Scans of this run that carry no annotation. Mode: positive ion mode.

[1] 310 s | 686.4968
vs (above 50% of base peak): 686.5029
m (5-20%): 604.4353; 462.3805; 377.1961; 418.3513; 297.2373
w (below 5%): 605.4471; 264.1823; 349.1151; 200.2460; 606.4383; 295.2212; 367.2066; 133.0853; 254.2484; 298.2475; 684.4866; 372.1310

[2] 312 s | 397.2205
vs (above 50% of base peak): 317.2696; 151.0960; 351.1523
s (20-50%): 333.1377; 111.1184; 351.2744
m (5-20%): 319.2816; 315.1277; 298.2431; 374.1732; 317.2042; 318.2779; 251.1677; 395.3163; 298.2723; 356.1694; 351.3156; 152.0703

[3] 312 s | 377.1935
vs (above 50% of base peak): 297.2400
m (5-20%): 298.2444; 317.2124; 377.1940
w (below 5%): 375.2717; 295.2263; 271.2013

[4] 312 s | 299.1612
vs (above 50% of base peak): 299.1641
s (20-50%): 223.1719; 236.2013; 178.1681; 135.1196; 193.1232; 195.1235; 121.1001; 195.1820; 123.1184; 213.1641; 175.1147; 264.2055; 274.2365; 281.2264; 157.1097; 279.2278; 297.2473

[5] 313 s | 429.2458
vs (above 50% of base peak): 349.2937
s (20-50%): 427.3008
m (5-20%): 195.1261; 350.2997; 133.0867; 135.0824; 415.2182; 427.2368
w (below 5%): 89.0610; 103.0485; 119.0826; 351.2651; 87.0461; 103.0819

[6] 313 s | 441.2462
vs (above 50% of base peak): 361.2938
s (20-50%): 195.1220; 362.2975
m (5-20%): 133.0852; 315.1387; 395.3061; 333.1425; 151.0958; 374.1600; 177.1085; 221.1363
w (below 5%): 334.1420

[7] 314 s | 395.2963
vs (above 50% of base peak): 297.2361; 133.0856; 395.3004; 317.2749; 393.3080; 315.1259; 177.1099
s (20-50%): 333.1392; 97.1003; 151.0950; 283.1727; 374.1641; 356.1688; 173.1344; 351.1540; 221.1378; 98.9856; 372.0584

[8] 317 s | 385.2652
vs (above 50% of base peak): 185.0920
s (20-50%): 203.1032
m (5-20%): 385.2687; 186.0960; 175.1078

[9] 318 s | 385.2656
vs (above 50% of base peak): 185.0918
s (20-50%): 203.1036; 385.2714
m (5-20%): 186.0964; 175.1065

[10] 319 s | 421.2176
vs (above 50% of base peak): 341.2660
m (5-20%): 342.2691; 421.2190; 314.2720; 270.2394

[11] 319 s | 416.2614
vs (above 50% of base peak): 319.2859
s (20-50%): 151.0965; 119.0852; 320.2863
m (5-20%): 336.3106; 89.0618; 275.2531; 107.0721; 187.0267; 113.1278; 85.1019; 377.1358; 395.1558
w (below 5%): 318.2754; 109.0991

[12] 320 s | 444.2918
vs (above 50% of base peak): 363.3084; 364.3420
s (20-50%): 195.1227
m (5-20%): 381.1588; 89.0608; 333.1366; 365.3481; 349.2919; 363.1483; 364.1548; 283.1928; 351.1503; 362.2960; 404.1766; 315.1292; 382.1609; 361.1769; 239.1715

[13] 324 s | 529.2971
vs (above 50% of base peak): 449.3457
s (20-50%): 283.1755; 450.3488; 452.3930; 451.3626
m (5-20%): 133.0862; 177.1149; 111.1208
w (below 5%): 284.1778; 254.2455

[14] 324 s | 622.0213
vs (above 50% of base peak): 622.0267; 542.4263
m (5-20%): 543.4327; 525.3956; 539.4307; 133.0873; 540.0015; 481.3745; 538.4291; 619.4028; 478.0010
w (below 5%): 455.9822; 537.3975; 177.1152; 297.2420; 544.4445; 331.9548; 89.0622

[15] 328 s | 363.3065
vs (above 50% of base peak): 195.1229
s (20-50%): 133.0840; 85.1041; 177.1106
m (5-20%): 107.0723; 316.2690; 140.0065; 194.0971; 196.1264; 99.1229; 213.2162; 321.2125; 85.1171; 301.2825; 177.1770; 361.3063; 89.0571; 151.0946

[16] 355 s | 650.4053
vs (above 50% of base peak): 570.4575
s (20-50%): 571.4619; 553.4309
m (5-20%): 509.4047; 133.0864; 572.4698; 371.2269; 554.4383; 177.1126; 510.4017
w (below 5%): 573.3948

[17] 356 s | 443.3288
vs (above 50% of base peak): 443.3328
s (20-50%): 363.3098
m (5-20%): 364.3140; 89.0602; 195.1208
w (below 5%): 133.0895; 177.1168; 441.3733; 365.3039

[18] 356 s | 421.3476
vs (above 50% of base peak): 421.3520
s (20-50%): 239.1492; 283.1750; 133.0866; 177.1117
m (5-20%): 89.0622; 221.1413; 85.1023; 240.1540; 341.2579; 151.0934; 163.1110; 131.0736
w (below 5%): 175.1487; 90.0642; 188.0995; 195.1265; 315.2830

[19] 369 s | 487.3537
vs (above 50% of base peak): 487.3592
m (5-20%): 391.3427; 133.0822; 467.3473
w (below 5%): 471.3405; 147.1017; 397.2435; 202.1759; 270.7074; 178.0107; 208.1790; 221.1359; 83.0499; 259.1242; 358.2924; 392.3511; 408.3598; 217.1790

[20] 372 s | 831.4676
vs (above 50% of base peak): 751.5137
s (20-50%): 752.5172
m (5-20%): 707.4921; 753.5209

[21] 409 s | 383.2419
vs (above 50% of base peak): 107.0723
s (20-50%): 187.0289
m (5-20%): 303.2902; 108.0730; 89.0617; 304.2962

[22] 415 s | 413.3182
vs (above 50% of base peak): 413.3225
w (below 5%): 411.3003; 231.1001; 144.0461; 315.2272; 102.0554; 311.2901; 411.3440; 289.1025; 179.1152; 184.9863; 275.0955; 308.2922; 109.1035; 263.2298; 379.2754; 378.2426; 317.2481

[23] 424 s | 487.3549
vs (above 50% of base peak): 487.3595
m (5-20%): 391.3457
w (below 5%): 392.3497; 272.1964; 445.1856; 171.1022; 145.1227; 195.1218; 408.3656; 447.2092; 331.2096; 271.1626; 405.3590; 327.2006; 117.0559; 143.0430; 332.0937; 91.0582

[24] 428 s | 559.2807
vs (above 50% of base peak): 559.2841
m (5-20%): 479.3931; 133.0866
w (below 5%): 557.3220; 479.3317; 480.3335; 439.3309; 229.2165; 543.3857; 480.4279; 522.2136; 215.1249; 143.1106; 556.3733; 480.3965; 261.1790; 465.3203; 119.0840

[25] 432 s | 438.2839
vs (above 50% of base peak): 438.2843
m (5-20%): 89.0599; 144.0791; 171.1970; 227.1516; 329.1928; 160.9958; 252.0753; 95.0872; 188.1401; 436.2806; 117.0925; 435.8033
w (below 5%): 417.3043; 276.1542; 372.3256; 427.3023; 135.1162

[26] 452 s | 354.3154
vs (above 50% of base peak): 354.3169; 331.2995
s (20-50%): 313.2894; 332.3033
m (5-20%): 101.0423; 99.0621; 336.3013; 123.1192; 85.0769; 131.0879; 228.1180; 289.2815; 335.2892; 332.2714; 217.2156; 165.1606; 89.0490; 117.0734

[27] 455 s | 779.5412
vs (above 50% of base peak): 779.5493
m (5-20%): 777.5215; 776.4956; 408.3148
w (below 5%): 250.1790; 496.3517; 404.2914; 746.1575; 185.1956; 409.3509; 411.2180; 409.3016; 776.5657; 133.0881; 458.2981; 583.3295; 251.1819; 281.1036

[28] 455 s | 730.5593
vs (above 50% of base peak): 730.5676
m (5-20%): 133.0867; 713.5394; 714.5476
w (below 5%): 155.1862; 728.5377; 114.1357; 169.2020; 675.4824; 728.8124; 599.0559; 113.1345; 728.5710; 317.2701; 265.1654; 728.4677; 406.3671; 727.5071

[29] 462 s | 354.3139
vs (above 50% of base peak): 331.3040
s (20-50%): 154.1032; 313.2926; 89.0449; 295.2866; 149.0269; 100.0653; 314.2881; 99.0524; 117.0765; 143.0874
m (5-20%): 337.3110; 132.0859; 131.0884; 142.0685; 319.3000; 333.3032; 251.2769

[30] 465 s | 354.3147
vs (above 50% of base peak): 354.3178
s (20-50%): 331.3036
m (5-20%): 332.3103; 315.2985; 295.2762; 313.2915; 129.0695; 333.3064; 132.0927; 99.0640; 352.3586; 175.1321; 97.1051; 140.0524; 337.3087; 189.1605; 228.1207; 349.3181

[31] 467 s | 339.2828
vs (above 50% of base peak): 339.2879
w (below 5%): 238.0641; 98.9876; 229.1597; 184.1751; 231.9846; 319.9183; 191.0047; 262.0623; 296.2865; 322.3134; 323.2927; 178.1107; 223.1019; 297.1170; 337.0917; 317.8591

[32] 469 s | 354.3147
vs (above 50% of base peak): 354.3190; 331.2996
s (20-50%): 332.3136
m (5-20%): 101.0435; 207.1704; 313.2930; 113.0800; 295.2728; 263.2303; 99.0615; 308.7776; 147.0833; 149.0982; 97.0453; 296.2899; 333.3097; 157.1046; 98.9848

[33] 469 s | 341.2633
vs (above 50% of base peak): 341.2673
m (5-20%): 339.2883; 179.1830; 299.1678
w (below 5%): 240.2315; 339.3424; 181.1601; 301.8302; 296.2895; 263.0380; 338.1629; 339.1637; 265.2475; 162.1005; 172.8530; 201.9144; 285.2486

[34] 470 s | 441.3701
vs (above 50% of base peak): 423.3613; 424.3637; 82.9508; 125.0965; 177.1645; 203.1828; 245.1928; 148.1185
s (20-50%): 247.2105; 261.2246; 133.1046; 147.0758; 178.1700; 411.3810; 163.1443; 175.1712; 95.0846; 109.1002

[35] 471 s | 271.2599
vs (above 50% of base peak): 271.2620
m (5-20%): 95.0855; 84.0539; 236.2449; 187.1698; 211.2042; 97.0910; 227.0877; 253.2572; 133.1033; 83.0469; 269.2392
w (below 5%): 111.0803

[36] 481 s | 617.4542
vs (above 50% of base peak): 617.4575
s (20-50%): 615.4423
m (5-20%): 193.1240; 502.8325; 560.3738; 115.0680; 501.2422; 520.4088; 355.2759; 559.3494; 147.1001; 133.0823; 535.3439; 508.9782; 353.2591; 317.0475
w (below 5%): 421.1264; 164.1010

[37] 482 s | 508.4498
vs (above 50% of base peak): 508.4538
s (20-50%): 463.4026
m (5-20%): 177.1140; 473.2905; 131.1086; 89.0604; 261.2177; 283.1754; 133.0856; 283.2590; 295.0323; 163.1097; 135.1208; 177.1549; 419.3965; 259.2086; 124.9415; 221.1506

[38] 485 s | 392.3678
vs (above 50% of base peak): 375.3446
s (20-50%): 151.0962; 331.3193
m (5-20%): 98.9870; 376.3514; 138.9061; 332.3232; 208.8817; 151.1224; 126.0506; 358.3172; 375.7371; 373.3701; 372.1930; 152.0979; 132.9483; 149.0274

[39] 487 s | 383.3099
vs (above 50% of base peak): 155.1454
s (20-50%): 230.9764; 367.3546; 102.0777
m (5-20%): 364.3607; 237.9132; 135.0813; 209.1801; 99.0022; 381.3254; 177.1580; 100.1126; 95.0845; 342.8696; 339.3503; 310.1115
w (below 5%): 134.0723

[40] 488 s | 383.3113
vs (above 50% of base peak): 155.1430
s (20-50%): 137.1310; 337.2756; 81.0727; 109.1043; 187.0852; 342.1707; 216.9193; 323.3001; 339.3445; 95.0864; 147.0819
m (5-20%): 367.3340; 185.0849; 381.2874; 156.1099; 156.1363; 298.1553

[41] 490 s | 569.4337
vs (above 50% of base peak): 261.2211
s (20-50%): 319.2654; 262.2224
m (5-20%): 193.1261; 309.2033; 175.1125; 175.1368
w (below 5%): 233.1784; 320.2764

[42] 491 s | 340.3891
vs (above 50% of base peak): 340.3928
w (below 5%): 121.0971; 136.0858; 191.1699; 95.0945; 321.1478

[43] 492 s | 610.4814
vs (above 50% of base peak): 311.2953
s (20-50%): 593.4538; 610.4861; 312.2964; 594.4626
m (5-20%): 423.2408; 495.3748; 608.0323; 125.0744; 131.1078; 343.2227; 101.0590; 135.0819; 177.1134; 256.2360; 563.3537; 399.0494; 235.1956

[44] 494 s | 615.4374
vs (above 50% of base peak): 615.4420
s (20-50%): 613.4366; 177.1081
m (5-20%): 613.3303; 609.4172; 133.0866; 223.0715; 421.2373; 606.9535; 144.0710; 232.1297; 254.2165; 410.3059; 315.2845; 413.2834; 208.0282; 341.4096; 358.2044

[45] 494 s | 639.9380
vs (above 50% of base peak): 89.0595; 637.4681; 141.1744; 631.4315; 283.2819; 637.1534; 304.8119; 427.2901; 155.1812; 186.1859; 97.1022; 224.1788; 228.1324; 261.2022; 133.0865; 293.1916; 341.3541; 377.2081

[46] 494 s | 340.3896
vs (above 50% of base peak): 340.3934
w (below 5%): 298.3119; 80.9473; 299.3085; 86.0614; 316.9087; 338.3361; 338.1097; 259.8729; 128.1030

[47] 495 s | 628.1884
vs (above 50% of base peak): 355.0723; 598.8907; 371.1042; 372.1005; 261.2221; 626.4285
s (20-50%): 268.0004; 175.1339; 389.1033; 359.0269; 598.3940; 225.0672; 625.0884; 469.8035; 281.0526; 287.2595; 285.0178; 357.0722

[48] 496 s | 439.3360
vs (above 50% of base peak): 439.3383
s (20-50%): 219.1758
m (5-20%): 422.3452; 123.1225; 327.2350; 161.1260; 110.0748; 135.0777
w (below 5%): 217.1404; 195.1123; 220.1796; 311.1629; 297.2371; 365.2642; 399.2561; 329.1513; 286.2264; 163.1165

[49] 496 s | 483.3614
vs (above 50% of base peak): 483.3625
s (20-50%): 481.3618
m (5-20%): 343.2388; 481.3992; 481.4967; 99.0796; 367.3143; 480.3396; 282.2718; 203.1751; 189.1328; 260.2550
w (below 5%): 184.8876; 240.2373; 251.0121; 425.3702; 368.8026; 189.0134

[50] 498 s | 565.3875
vs (above 50% of base peak): 333.1872; 562.3516; 175.1379; 473.8146; 441.3514
s (20-50%): 133.0868; 341.3370; 199.1256; 161.1208; 115.0764; 562.8580; 562.3913; 309.3627; 99.0893; 99.1164; 282.2715; 83.0880; 90.0649

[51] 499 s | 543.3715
vs (above 50% of base peak): 541.3588; 543.3741; 133.0845; 102.0667; 200.8627; 82.9437; 541.4095; 89.0621; 130.0872; 115.0752; 285.1621; 535.8818; 243.0473; 191.1251; 397.3368; 459.0413; 540.8652; 514.4200

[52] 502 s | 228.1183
vs (above 50% of base peak): 228.1171
s (20-50%): 82.9460
m (5-20%): 168.1360; 224.9913; 225.9421; 155.1002

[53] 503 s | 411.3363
vs (above 50% of base peak): 121.0665; 172.9883; 130.9989; 139.1121; 351.2794; 301.1357; 392.3123; 259.2381; 393.3116; 392.3525; 158.9607
s (20-50%): 407.1579; 122.0357

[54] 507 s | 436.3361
vs (above 50% of base peak): 149.0239
s (20-50%): 279.1506; 190.0496; 373.1909
m (5-20%): 323.2020; 205.1569; 229.1890; 201.1613; 420.3709; 376.7637; 333.2605; 373.2810; 187.1894; 391.2811; 251.2482; 282.1753; 403.3110; 179.1057

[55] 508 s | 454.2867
vs (above 50% of base peak): 413.2632
s (20-50%): 454.2907; 414.2684
m (5-20%): 444.3441; 109.1003; 228.0988; 251.1929; 451.3826; 227.2280; 109.0774; 452.3742; 332.2631
w (below 5%): 415.2688; 258.1186; 143.1109; 157.1234; 301.1373; 150.1331

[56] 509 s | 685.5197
vs (above 50% of base peak): 261.2196
s (20-50%): 319.2605; 685.5219; 262.2253
m (5-20%): 177.1282; 683.4697; 193.1216; 320.2639; 117.0925; 175.1308; 291.2270; 131.1068; 251.1783; 554.3483; 377.2965; 435.3472; 259.2116; 494.4007

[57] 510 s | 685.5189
vs (above 50% of base peak): 261.2209; 319.2668
s (20-50%): 685.5267
m (5-20%): 377.3006; 320.2683; 262.2271; 309.2071; 127.1506; 117.0937; 493.3949; 251.1642; 89.0599; 193.1180; 176.1385; 435.3470
w (below 5%): 387.2884; 233.1791; 135.0855

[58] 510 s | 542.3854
vs (above 50% of base peak): 173.1531; 115.1119; 117.0893
s (20-50%): 289.2352; 214.1606; 233.1748; 429.2845; 347.2752; 118.0920; 243.1768
m (5-20%): 231.1985; 503.3430; 81.0328; 371.2357; 487.3296; 175.1376; 255.1579; 359.2747

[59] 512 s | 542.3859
vs (above 50% of base peak): 115.1130; 231.1929; 289.2386; 173.1525; 243.1744; 347.2755
s (20-50%): 429.2904; 233.1739; 487.3167; 117.0924; 185.1460; 311.2122; 485.3653; 486.3996; 430.2834; 100.9809; 292.2263; 294.2331

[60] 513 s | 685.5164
vs (above 50% of base peak): 261.2211; 319.2631
s (20-50%): 685.5245
m (5-20%): 262.2231; 193.1225; 320.2635; 377.3084; 127.1488; 309.2056; 493.3896; 175.1358; 117.0912; 251.1646; 177.1285; 115.0756

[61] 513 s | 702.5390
vs (above 50% of base peak): 702.5444; 261.2221
s (20-50%): 262.2206; 685.5255
m (5-20%): 699.4634; 699.9824; 117.0920; 319.2687; 195.1014; 377.3064; 700.5114; 686.5306; 124.0910; 175.1350; 349.9226; 700.9679; 259.1913; 659.4318

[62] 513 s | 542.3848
vs (above 50% of base peak): 115.1108; 117.0925
s (20-50%): 231.1950; 81.0328; 173.1627; 232.1944; 214.1546; 233.1785; 429.2714; 289.2378; 487.3161
m (5-20%): 395.2794; 524.6669; 290.2418; 255.2377; 371.2387; 427.3013; 248.8069

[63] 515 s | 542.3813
vs (above 50% of base peak): 173.1562; 100.1153; 115.1117
s (20-50%): 89.0645; 319.2257; 371.2349; 81.0299; 265.2766; 487.3201; 272.1983; 361.2057; 134.0870; 254.8204; 334.9955; 234.0214; 175.1279; 305.1960; 225.0490

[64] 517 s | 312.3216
vs (above 50% of base peak): 312.3224
s (20-50%): 169.1941; 85.1054; 275.2867; 80.9499
m (5-20%): 113.1290; 293.2227; 253.2834; 211.2474; 254.8600; 143.0074; 184.2130; 124.1191; 265.0572

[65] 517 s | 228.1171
vs (above 50% of base peak): 228.1206
m (5-20%): 182.9583; 163.9668; 137.9619; 200.9673

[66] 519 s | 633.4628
vs (above 50% of base peak): 633.4707
w (below 5%): 171.1322; 631.5035; 121.0658; 115.0968; 631.4612; 575.4205; 471.3139; 175.1408; 315.1909; 407.2916; 147.1121; 215.1749; 201.1491; 401.3302; 509.3075; 625.7500; 629.4167

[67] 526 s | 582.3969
vs (above 50% of base peak): 582.4032
s (20-50%): 579.6603
m (5-20%): 115.1152; 580.6553; 580.4208
w (below 5%): 580.6869; 173.1523; 579.4320; 579.9205; 265.0577; 301.2274; 174.2049; 157.1212; 290.2387; 147.1015; 579.3895; 341.2814; 503.3407

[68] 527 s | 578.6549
vs (above 50% of base peak): 578.6592
m (5-20%): 298.3515; 228.1263; 326.3757
w (below 5%): 295.2249; 540.2793; 333.1903; 575.4196; 296.2346; 442.3641; 199.1582; 270.2331; 95.0892; 561.4670; 477.3054; 558.3921; 576.5353; 494.6765

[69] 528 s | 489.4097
vs (above 50% of base peak): 171.1383
m (5-20%): 172.1426; 487.3640; 365.2400; 275.2723
w (below 5%): 228.1441; 429.7867; 246.9939

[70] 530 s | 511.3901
vs (above 50% of base peak): 511.3977
w (below 5%): 227.1957; 282.2818; 183.1793; 249.1651; 87.0468; 351.1189; 139.1117; 509.4888; 397.2997; 314.9946; 228.1231; 477.9083; 175.1308; 508.5793; 141.1285; 323.2849; 441.3075

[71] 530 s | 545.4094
vs (above 50% of base peak): 545.4116
m (5-20%): 124.0896; 314.9665; 405.2343; 283.1658; 117.0910; 211.2095; 297.2830; 282.2302; 543.5555; 344.0302; 543.3716; 441.2880; 145.1197; 125.0845; 530.4977; 265.0758; 179.0978

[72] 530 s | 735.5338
vs (above 50% of base peak): 735.5390
m (5-20%): 101.0634; 733.5208; 612.9193; 732.5405; 275.1858; 707.0038; 731.8234; 117.0920; 564.3397
w (below 5%): 559.5151; 583.3690; 649.9274; 732.9972; 626.4145; 227.1578; 367.3705; 661.4734

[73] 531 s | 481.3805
vs (above 50% of base peak): 481.3833
m (5-20%): 441.2909; 462.4035
w (below 5%): 113.1368; 442.3009; 264.2753; 91.0540; 345.3583; 330.8115; 293.1262; 250.1764; 285.2794; 424.9949; 423.3759; 463.3017; 321.2264; 271.2544; 276.8780

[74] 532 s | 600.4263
vs (above 50% of base peak): 173.1534; 214.1563; 117.0920; 231.1984
s (20-50%): 115.1121; 233.1774; 101.0971; 272.1953; 427.3055; 347.2738; 232.1935; 251.1814; 175.1306; 369.2603; 243.1748; 289.2321; 179.0000
m (5-20%): 302.2140

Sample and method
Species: Homo sapiens
Instrument: maXis
Preparation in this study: Skin swab extracts analysed by LC-MS/MS on a maXis qTOF instrument.
Material: skin swab extract
Title: skin swabs
Tags: skin swabs, lesions
